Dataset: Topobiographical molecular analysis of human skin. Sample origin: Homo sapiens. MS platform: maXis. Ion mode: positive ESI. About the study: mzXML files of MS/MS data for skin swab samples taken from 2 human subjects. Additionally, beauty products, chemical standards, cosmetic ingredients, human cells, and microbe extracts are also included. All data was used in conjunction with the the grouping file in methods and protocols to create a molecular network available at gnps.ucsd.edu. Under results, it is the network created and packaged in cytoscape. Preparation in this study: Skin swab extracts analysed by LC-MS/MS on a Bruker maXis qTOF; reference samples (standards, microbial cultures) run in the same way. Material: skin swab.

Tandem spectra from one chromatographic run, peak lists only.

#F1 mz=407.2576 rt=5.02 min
93.0726 | 4; 121.0397 | 19; 135.0766 | 4; 155.1414 | 4; 166.0903 | 4; 179.1007 | 4; 213.0903 | 5; 227.1258 | 4; 260.1218 | 4; 309.1697 | 4; 320.3401 | 4; 387.2176 | 4; 388.2185 | 4; 389.2391 | 28; 390.2460 | 6; 405.2204 | 5; 405.2657 | 4; 407.2533 | 100

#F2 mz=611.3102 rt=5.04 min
95.0529 | 6; 135.1182 | 6; 137.0594 | 6; 155.0102 | 6; 182.0026 | 6; 227.1318 | 10; 233.8445 | 6; 255.0262 | 6; 256.1323 | 5; 260.0577 | 6; 267.1039 | 6; 267.1558 | 6; 269.1026 | 6; 271.1711 | 7; 327.1943 | 6; 543.3566 | 6; 609.3278 | 7; 611.3029 | 100

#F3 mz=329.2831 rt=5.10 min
91.0525 | 8; 105.0342 | 8; 123.1164 | 9; 149.0585 | 57; 153.1224 | 8; 191.0872 | 9; 195.1485 | 9; 195.1819 | 8; 213.1455 | 9; 225.1467 | 12; 251.1674 | 9; 254.2456 | 100; 255.2507 | 22; 286.2799 | 14; 312.2462 | 22; 313.2646 | 12; 327.1465 | 9; 327.2127 | 14

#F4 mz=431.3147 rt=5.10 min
95.0858 | 6; 107.0872 | 5; 155.0895 | 5; 183.0280 | 5; 202.0180 | 5; 219.0874 | 5; 231.1012 | 5; 249.1487 | 5; 249.1706 | 5; 254.2450 | 100; 255.2474 | 13; 256.2543 | 7; 273.1785 | 5; 309.1489 | 5; 392.2809 | 5; 409.2231 | 5; 413.2993 | 5; 429.2590 | 7

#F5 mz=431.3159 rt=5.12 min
115.0531 | 8; 121.0395 | 7; 133.0852 | 8; 134.1032 | 8; 135.0796 | 9; 217.0907 | 9; 252.0914 | 9; 254.2471 | 100; 255.2513 | 12; 281.1405 | 13; 298.2725 | 11; 300.1715 | 8; 347.1357 | 7; 379.3202 | 7; 395.2515 | 7; 429.2573 | 7; 429.2843 | 9; 431.3108 | 8

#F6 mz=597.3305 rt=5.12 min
104.0566 | 20; 135.0835 | 18; 161.0482 | 20; 172.1088 | 19; 185.1130 | 16; 189.1080 | 15; 226.2099 | 15; 227.1322 | 15; 237.1242 | 18; 291.1976 | 18; 301.1299 | 17; 357.2354 | 19; 363.2163 | 16; 397.2224 | 16; 484.7312 | 18; 501.2136 | 15; 563.3397 | 17; 595.3421 | 100

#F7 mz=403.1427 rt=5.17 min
135.0412 | 88; 145.1018 | 37; 183.0356 | 40; 207.1480 | 37; 240.1094 | 39; 258.0609 | 40; 259.0560 | 46; 287.0527 | 39; 315.0493 | 100; 329.0656 | 43; 339.0476 | 48; 339.3272 | 43; 343.0377 | 39; 357.0576 | 55; 373.0894 | 57; 374.0917 | 60; 381.7016 | 37; 388.1123 | 61

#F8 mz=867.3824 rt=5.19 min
187.1119 | 4; 268.2610 | 9; 269.2623 | 5; 371.3241 | 10; 415.2032 | 5; 437.1906 | 5; 449.2303 | 5; 451.2327 | 5; 451.3182 | 13; 453.1660 | 100; 453.2615 | 7; 454.1707 | 33; 455.1651 | 15; 865.4870 | 4

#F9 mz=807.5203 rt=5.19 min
84.8721 | 6; 119.0831 | 13; 268.2601 | 22; 290.2482 | 13; 317.1030 | 6; 335.2967 | 22; 336.3062 | 7; 389.2599 | 6; 393.2224 | 10; 393.3065 | 100; 394.2047 | 9; 394.3116 | 45; 395.3062 | 6; 415.2112 | 14; 437.1941 | 37; 438.1917 | 7; 439.2062 | 8; 769.3490 | 6

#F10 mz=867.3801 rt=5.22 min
136.0814 | 10; 167.1093 | 10; 268.2589 | 9; 287.0333 | 10; 363.1942 | 9; 369.2168 | 11; 379.1389 | 9; 437.1876 | 24; 453.1680 | 100; 453.2898 | 9; 454.1673 | 45; 455.1702 | 22; 456.2322 | 9; 491.2552 | 9; 575.8720 | 9; 585.0737 | 9; 677.3605 | 10; 867.3746 | 12

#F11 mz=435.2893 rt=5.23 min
107.0857 | 8; 112.9666 | 7; 119.0859 | 15; 121.0394 | 21; 123.0804 | 10; 135.0768 | 8; 143.1044 | 8; 184.1057 | 8; 221.0845 | 10; 259.0972 | 8; 280.2363 | 8; 282.1467 | 9; 415.2046 | 11; 416.2212 | 8; 417.2743 | 9; 418.2823 | 12; 433.2519 | 11; 435.2840 | 100

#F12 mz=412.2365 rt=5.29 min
103.0532 | 13; 107.0848 | 12; 115.0542 | 7; 117.0666 | 11; 119.0847 | 100; 120.0894 | 10; 133.0648 | 14; 135.0796 | 17; 139.0592 | 7; 145.0995 | 8; 151.0718 | 7; 177.0881 | 16; 181.1047 | 7; 205.1556 | 7; 281.1357 | 8; 366.2010 | 9; 375.2465 | 9; 394.2841 | 7

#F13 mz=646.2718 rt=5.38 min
105.0323 | 10; 149.0584 | 51; 150.0620 | 6; 315.1219 | 21; 316.1242 | 7; 332.1496 | 4; 337.1044 | 100

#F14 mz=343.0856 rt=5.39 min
105.0323 | 73; 106.0350 | 29; 149.0582 | 100; 150.0630 | 12; 151.0697 | 10; 163.0730 | 45; 215.1263 | 10; 220.9915 | 12; 239.9990 | 10; 265.0113 | 14; 267.0133 | 19; 269.0100 | 13; 283.0238 | 25; 285.0259 | 12; 325.1979 | 11; 340.1084 | 10; 341.0869 | 24; 343.0828 | 95

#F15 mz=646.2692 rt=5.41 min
149.0584 | 35; 150.0615 | 5; 315.1216 | 19; 332.1464 | 5; 337.1041 | 100

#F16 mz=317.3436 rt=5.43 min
105.0329 | 20; 106.0332 | 5; 149.0590 | 100; 150.0619 | 18

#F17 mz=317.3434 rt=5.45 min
105.0322 | 16; 106.0358 | 6; 149.0586 | 100; 150.0616 | 13; 153.0521 | 4

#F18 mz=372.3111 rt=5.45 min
93.0708 | 10; 105.0325 | 10; 119.0453 | 10; 129.0567 | 11; 195.0821 | 11; 208.1767 | 9; 232.1150 | 10; 248.1206 | 14; 254.2535 | 10; 268.2624 | 35; 279.2286 | 9; 313.2331 | 19; 328.1808 | 9; 354.2473 | 9; 355.2059 | 9; 362.1982 | 10; 370.2642 | 10; 372.3097 | 100

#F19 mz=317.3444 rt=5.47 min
77.9599 | 6; 98.1028 | 9; 105.0326 | 22; 125.8426 | 6; 137.0933 | 6; 147.1167 | 8; 149.0576 | 100; 150.0618 | 21; 161.1333 | 9; 179.1354 | 6; 185.1239 | 6; 245.2283 | 6; 271.1671 | 6; 275.0285 | 6; 275.1175 | 6; 281.2488 | 7; 282.2496 | 6; 298.2081 | 7

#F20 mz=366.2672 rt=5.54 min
110.1004 | 4; 126.0522 | 3; 127.1125 | 3; 129.0633 | 3; 158.0816 | 7; 173.1304 | 3; 184.1216 | 3; 238.1479 | 3; 243.0957 | 3; 250.1507 | 3; 253.1342 | 3; 285.2236 | 3; 305.1051 | 3; 341.1975 | 4; 348.2523 | 26; 349.2095 | 3; 349.2541 | 6; 366.2628 | 100

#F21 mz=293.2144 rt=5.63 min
95.0472 | 37; 99.0845 | 25; 109.0662 | 23; 127.1127 | 22; 143.0799 | 24; 151.1103 | 100; 152.1135 | 29; 161.0925 | 22; 165.0535 | 37; 168.9856 | 23; 177.1247 | 40; 179.1383 | 22; 199.0733 | 28; 212.1224 | 26; 247.2020 | 32; 275.1964 | 48; 277.2182 | 36; 291.1909 | 74

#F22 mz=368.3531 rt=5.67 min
117.0666 | 9; 142.9959 | 9; 147.1182 | 8; 175.1136 | 9; 187.1094 | 8; 209.1215 | 9; 223.2000 | 9; 224.2349 | 9; 225.1110 | 9; 277.2156 | 8; 278.8633 | 9; 280.0664 | 9; 293.2099 | 9; 333.1627 | 8; 335.2234 | 8; 366.1396 | 57; 366.2684 | 13; 368.3515 | 100

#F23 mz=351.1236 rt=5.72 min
115.1103 | 98; 152.1057 | 40; 173.1516 | 94; 204.1318 | 52; 215.1503 | 40; 238.2218 | 40; 244.1033 | 44; 245.1544 | 40; 256.2343 | 40; 259.1674 | 48; 259.2090 | 81; 273.0966 | 54; 301.9139 | 48; 314.2386 | 42; 327.1695 | 42; 331.1589 | 40; 335.2526 | 100; 349.1998 | 58

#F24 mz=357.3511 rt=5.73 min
105.0313 | 17; 109.0973 | 7; 111.0811 | 7; 127.1149 | 8; 159.0789 | 7; 163.0750 | 31; 182.0397 | 7; 193.1237 | 7; 196.1387 | 7; 227.1800 | 8; 239.1740 | 8; 280.2728 | 8; 291.1606 | 8; 295.1844 | 15; 296.2926 | 100; 297.2977 | 14; 315.2510 | 7; 323.2686 | 7

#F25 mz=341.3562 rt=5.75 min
97.1069 | 23; 105.0335 | 100; 115.0811 | 23; 117.0343 | 27; 133.0922 | 23; 163.0740 | 65; 184.1298 | 24; 235.2118 | 26; 240.2266 | 30; 247.2038 | 26; 249.1770 | 24; 275.2132 | 29; 296.2931 | 24; 304.2397 | 24; 323.2814 | 28; 325.2769 | 39; 339.0893 | 32; 339.1333 | 27

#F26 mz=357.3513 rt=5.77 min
105.0321 | 16; 120.0888 | 8; 149.0925 | 8; 163.0763 | 25; 187.1648 | 8; 191.1092 | 9; 205.1612 | 8; 217.0733 | 8; 219.1551 | 10; 228.1585 | 9; 252.0658 | 8; 266.1722 | 9; 296.2912 | 100; 297.2922 | 17; 297.3264 | 8; 303.2383 | 9; 317.1847 | 8; 357.3497 | 24

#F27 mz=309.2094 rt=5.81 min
109.0246 | 9; 109.0952 | 9; 125.0974 | 11; 138.0972 | 9; 153.0898 | 26; 154.0982 | 9; 155.1043 | 9; 163.0723 | 16; 164.0785 | 9; 165.0885 | 27; 173.1119 | 14; 245.1920 | 17; 252.8845 | 9; 263.1997 | 13; 291.1556 | 9; 291.1933 | 100; 292.1949 | 18; 307.0935 | 18

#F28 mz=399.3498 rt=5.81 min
95.0859 | 5; 97.0991 | 4; 296.2939 | 100; 297.2962 | 34; 298.2990 | 9; 329.2079 | 4; 339.2833 | 4; 397.2707 | 5; 399.3542 | 13

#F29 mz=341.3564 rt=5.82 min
91.0520 | 5; 95.0510 | 5; 105.0338 | 11; 109.0952 | 7; 111.1167 | 5; 137.1340 | 5; 163.0737 | 26; 193.1596 | 5; 229.0958 | 5; 236.1091 | 5; 285.1701 | 5; 296.2933 | 40; 298.2940 | 9; 299.2941 | 5; 326.2890 | 5; 327.0748 | 23; 328.0916 | 5; 341.3522 | 100

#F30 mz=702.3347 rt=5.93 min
105.0333 | 17; 163.0744 | 48; 164.0786 | 7; 343.1525 | 26; 344.1531 | 5; 360.1757 | 5; 365.1349 | 100

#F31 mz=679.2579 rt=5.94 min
127.0745 | 8; 141.1098 | 7; 150.0701 | 8; 155.0921 | 7; 189.1656 | 9; 249.0328 | 8; 316.1200 | 8; 335.2181 | 12; 337.1034 | 100; 338.1092 | 10; 339.1906 | 8; 355.1447 | 8; 357.2946 | 8; 365.1321 | 48; 366.1405 | 8; 368.2433 | 8; 380.1499 | 8; 679.2608 | 8

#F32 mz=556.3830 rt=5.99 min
125.0977 | 10; 137.0950 | 9; 143.1037 | 17; 173.1278 | 16; 175.1522 | 11; 185.1269 | 9; 191.1428 | 25; 209.1484 | 15; 243.1557 | 20; 269.2107 | 12; 291.1895 | 100; 292.1942 | 9; 343.1878 | 9; 461.3404 | 10; 521.3503 | 19; 522.3403 | 10; 524.3359 | 12; 556.3840 | 16

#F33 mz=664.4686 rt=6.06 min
105.0337 | 12; 109.1057 | 9; 110.0673 | 7; 121.0613 | 12; 159.0765 | 7; 177.1137 | 8; 219.1240 | 15; 222.1381 | 9; 225.1828 | 8; 277.2197 | 8; 365.1328 | 43; 366.1371 | 28; 438.0942 | 8; 474.2447 | 9; 498.1248 | 11; 647.4344 | 16; 648.4432 | 8; 664.4625 | 100

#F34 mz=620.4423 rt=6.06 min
133.0878 | 9; 175.1006 | 9; 191.1479 | 8; 197.0113 | 9; 201.1320 | 9; 209.1246 | 9; 277.2157 | 11; 295.0855 | 8; 330.1902 | 9; 340.1559 | 8; 347.2623 | 8; 350.1470 | 10; 365.1397 | 11; 603.4106 | 32; 604.4172 | 20; 605.4084 | 9; 618.3728 | 11; 620.4352 | 100

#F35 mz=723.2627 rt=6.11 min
108.0903 | 6; 163.0835 | 8; 177.1080 | 8; 188.1031 | 6; 194.0003 | 6; 221.1490 | 7; 283.1789 | 6; 319.2520 | 5; 365.1337 | 17; 366.1414 | 9; 381.1070 | 100; 382.1159 | 24; 383.1140 | 20; 384.3356 | 6; 424.2104 | 6; 546.0476 | 6; 575.2436 | 6; 721.4766 | 14

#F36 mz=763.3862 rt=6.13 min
321.1401 | 7; 365.1345 | 18; 421.2308 | 100; 422.2338 | 17

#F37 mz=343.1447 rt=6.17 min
105.0329 | 41; 106.0365 | 4; 163.0745 | 100; 164.0776 | 18

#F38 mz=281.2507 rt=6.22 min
95.0848 | 28; 107.0903 | 48; 111.1140 | 54; 119.0869 | 45; 121.1020 | 35; 137.0938 | 39; 149.1371 | 43; 165.1255 | 30; 175.1436 | 32; 193.1554 | 52; 219.2086 | 37; 237.2213 | 36; 244.1252 | 26; 245.2215 | 100; 261.2145 | 34; 263.2384 | 46; 264.2311 | 28; 281.2466 | 26

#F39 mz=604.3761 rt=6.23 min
101.0569 | 9; 132.0484 | 5; 206.0195 | 5; 210.0657 | 5; 227.1759 | 5; 255.1723 | 5; 257.1965 | 6; 305.2039 | 9; 306.2107 | 7; 313.1443 | 9; 335.1243 | 100; 336.1302 | 20; 337.1120 | 11; 365.1577 | 6; 406.1726 | 5; 462.2546 | 6; 595.4200 | 6; 604.3671 | 36

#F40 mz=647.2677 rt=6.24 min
110.1069 | 6; 121.0998 | 6; 124.0780 | 6; 147.1134 | 6; 245.1320 | 6; 246.0799 | 5; 249.1113 | 6; 255.1726 | 6; 335.1237 | 100; 336.1280 | 33; 337.1039 | 38; 338.1031 | 8; 339.0896 | 5; 365.1295 | 13; 366.1397 | 6; 645.3560 | 7; 645.4192 | 6; 645.5092 | 7

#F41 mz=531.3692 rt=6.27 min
102.0708 | 11; 121.0999 | 11; 143.1021 | 10; 207.8787 | 9; 221.1319 | 10; 227.1353 | 10; 251.0514 | 9; 334.1615 | 13; 403.3051 | 9; 413.2623 | 22; 478.2887 | 10; 511.0775 | 9; 513.3195 | 10; 521.8716 | 9; 528.3352 | 15; 529.2854 | 12; 529.3509 | 100; 531.3639 | 82

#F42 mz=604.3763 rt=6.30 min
114.0659 | 8; 115.0405 | 8; 133.0648 | 9; 137.0992 | 9; 141.1064 | 9; 168.1054 | 10; 177.1075 | 8; 255.2347 | 16; 257.1614 | 9; 265.1646 | 10; 293.2202 | 9; 295.0205 | 9; 301.1503 | 9; 332.1439 | 9; 365.1387 | 10; 457.2158 | 9; 521.2445 | 8; 604.3680 | 100

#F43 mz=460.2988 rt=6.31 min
195.1217 | 11; 363.3085 | 100; 364.3135 | 16

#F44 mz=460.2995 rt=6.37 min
126.9848 | 4; 153.0216 | 5; 153.0905 | 6; 155.1019 | 5; 158.9735 | 5; 169.1962 | 5; 195.1210 | 11; 196.1887 | 5; 205.1186 | 5; 265.2292 | 5; 291.2235 | 7; 331.1624 | 6; 363.3076 | 100; 364.3089 | 17; 365.3124 | 7; 416.2797 | 5; 425.3254 | 8; 457.3506 | 6

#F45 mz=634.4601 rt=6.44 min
103.0431 | 23; 116.0791 | 20; 119.1017 | 21; 147.0786 | 32; 153.0954 | 21; 155.0994 | 23; 177.1170 | 24; 188.1169 | 22; 192.1192 | 25; 205.0929 | 22; 243.1536 | 23; 254.1413 | 21; 271.1451 | 29; 319.2185 | 57; 320.2190 | 28; 573.4028 | 29; 617.4243 | 100; 618.4270 | 57

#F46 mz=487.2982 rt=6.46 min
116.0855 | 7; 133.0829 | 14; 151.0953 | 12; 171.1140 | 9; 177.1100 | 15; 227.1995 | 7; 239.1461 | 43; 249.1801 | 8; 258.2505 | 8; 301.2754 | 8; 329.2073 | 8; 330.2152 | 10; 359.2023 | 9; 363.3151 | 8; 407.3332 | 100; 408.3385 | 24; 409.3373 | 18; 485.2810 | 31

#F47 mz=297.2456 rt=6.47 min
109.0993 | 14; 133.1024 | 6; 135.1184 | 10; 137.1326 | 12; 155.1378 | 8; 167.1426 | 7; 183.1748 | 27; 184.1756 | 8; 197.1512 | 10; 232.2239 | 6; 233.2226 | 7; 243.2014 | 8; 245.1542 | 6; 251.2349 | 100; 252.2377 | 26; 257.2444 | 13; 261.2230 | 12; 262.2232 | 8

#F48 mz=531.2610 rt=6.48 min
107.0861 | 6; 142.9351 | 6; 223.2059 | 5; 253.2103 | 6; 274.1818 | 5; 278.1797 | 5; 335.2598 | 7; 353.2412 | 5; 370.2535 | 6; 411.3055 | 8; 413.2639 | 6; 416.2735 | 6; 427.3123 | 8; 452.3853 | 13; 471.3129 | 5; 529.3517 | 28; 529.4202 | 6; 531.2549 | 100

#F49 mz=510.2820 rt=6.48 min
429.3171 | 100; 430.3205 | 28; 431.3240 | 5; 507.3283 | 12

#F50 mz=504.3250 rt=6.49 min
133.0845 | 11; 177.1104 | 7; 209.1187 | 4; 239.1498 | 6; 257.2499 | 5; 301.2744 | 5; 359.2036 | 11; 407.3368 | 100; 408.3367 | 27; 409.3388 | 6; 424.3604 | 32; 425.3638 | 9; 485.3444 | 16; 486.3533 | 6; 502.3734 | 7

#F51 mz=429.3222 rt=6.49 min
100.9850 | 6; 133.0821 | 9; 139.1437 | 6; 166.0854 | 6; 183.1143 | 6; 191.1753 | 5; 195.0821 | 5; 221.1497 | 6; 233.1218 | 5; 279.2254 | 6; 281.2389 | 6; 311.2839 | 6; 326.3201 | 6; 349.6596 | 7; 380.6851 | 6; 397.3004 | 6; 413.2957 | 10; 429.3167 | 100

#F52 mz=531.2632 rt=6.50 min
117.0968 | 22; 133.0845 | 36; 169.1924 | 20; 177.1144 | 28; 199.1264 | 21; 221.1386 | 25; 232.1281 | 30; 257.2461 | 38; 283.1747 | 24; 291.1472 | 22; 451.3004 | 25; 451.3612 | 31; 452.3846 | 33; 471.3111 | 42; 520.8791 | 24; 521.3762 | 33; 528.3448 | 23; 529.3476 | 100

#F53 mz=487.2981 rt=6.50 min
133.0893 | 10; 149.1314 | 15; 155.1020 | 10; 169.1898 | 11; 177.1144 | 14; 191.1863 | 10; 213.2174 | 12; 239.1454 | 28; 247.1727 | 11; 258.2542 | 11; 259.9971 | 14; 329.2070 | 12; 358.2438 | 11; 360.2184 | 12; 365.1472 | 10; 407.3364 | 100; 408.3391 | 18; 485.2886 | 22

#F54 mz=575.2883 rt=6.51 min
105.0713 | 2; 123.0416 | 2; 142.9387 | 7; 149.0576 | 2; 163.0709 | 2; 239.0888 | 4; 243.1074 | 2; 275.2002 | 3; 407.2826 | 2; 427.3057 | 2; 455.3334 | 7; 471.3244 | 4; 495.3345 | 3; 496.3240 | 2; 496.4221 | 3; 573.2641 | 2; 573.3798 | 2; 575.2825 | 100

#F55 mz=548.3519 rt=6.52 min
133.0848 | 6; 177.1166 | 4; 282.1232 | 4; 283.1769 | 10; 300.1307 | 4; 301.2728 | 5; 345.2962 | 4; 407.3315 | 5; 451.3636 | 90; 452.3669 | 16; 468.3893 | 100; 469.3891 | 26; 470.3934 | 4; 473.3424 | 16; 545.3449 | 10; 546.3516 | 10

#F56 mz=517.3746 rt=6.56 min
121.0647 | 4; 133.0847 | 10; 141.0922 | 4; 145.1019 | 6; 177.1121 | 5; 199.1237 | 5; 209.1532 | 5; 236.1458 | 5; 277.1411 | 7; 279.7072 | 5; 296.1997 | 5; 333.2861 | 5; 406.2499 | 7; 419.2219 | 5; 506.3637 | 11; 514.3575 | 19; 515.3596 | 15; 517.3685 | 100

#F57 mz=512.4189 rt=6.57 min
109.0703 | 31; 133.0850 | 32; 161.0888 | 35; 169.1949 | 34; 177.1122 | 45; 221.1375 | 35; 327.1972 | 43; 335.1798 | 38; 339.2819 | 32; 406.2424 | 58; 407.2417 | 36; 429.3109 | 46; 457.0116 | 31; 475.3794 | 42; 495.3874 | 80; 509.3152 | 45; 509.3630 | 38; 512.4199 | 100

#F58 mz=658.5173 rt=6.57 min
116.0556 | 6; 163.0290 | 6; 175.0952 | 7; 177.1107 | 7; 187.0959 | 6; 189.0378 | 7; 221.0962 | 8; 319.2256 | 9; 365.1338 | 18; 459.2842 | 7; 561.3975 | 100; 562.3990 | 33; 563.3977 | 14; 577.3718 | 15; 583.3627 | 7; 641.4811 | 17; 642.4894 | 10; 658.5083 | 76

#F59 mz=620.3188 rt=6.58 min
104.9918 | 6; 125.0899 | 7; 142.9373 | 20; 177.1112 | 5; 195.0600 | 10; 210.1104 | 5; 239.0871 | 7; 271.2663 | 5; 319.2279 | 8; 395.1809 | 6; 407.2689 | 8; 499.3614 | 43; 500.3606 | 24; 501.3641 | 6; 539.3510 | 9; 540.4293 | 7; 615.9321 | 5; 620.3133 | 100

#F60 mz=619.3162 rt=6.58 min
131.0065 | 4; 142.9369 | 7; 177.1085 | 4; 195.0634 | 3; 232.1298 | 3; 239.0852 | 7; 243.1164 | 4; 265.1048 | 5; 287.1528 | 4; 301.2668 | 5; 499.0050 | 3; 499.3603 | 14; 500.3660 | 8; 515.3723 | 4; 539.3571 | 4; 539.4183 | 14; 615.4987 | 4; 619.3073 | 100
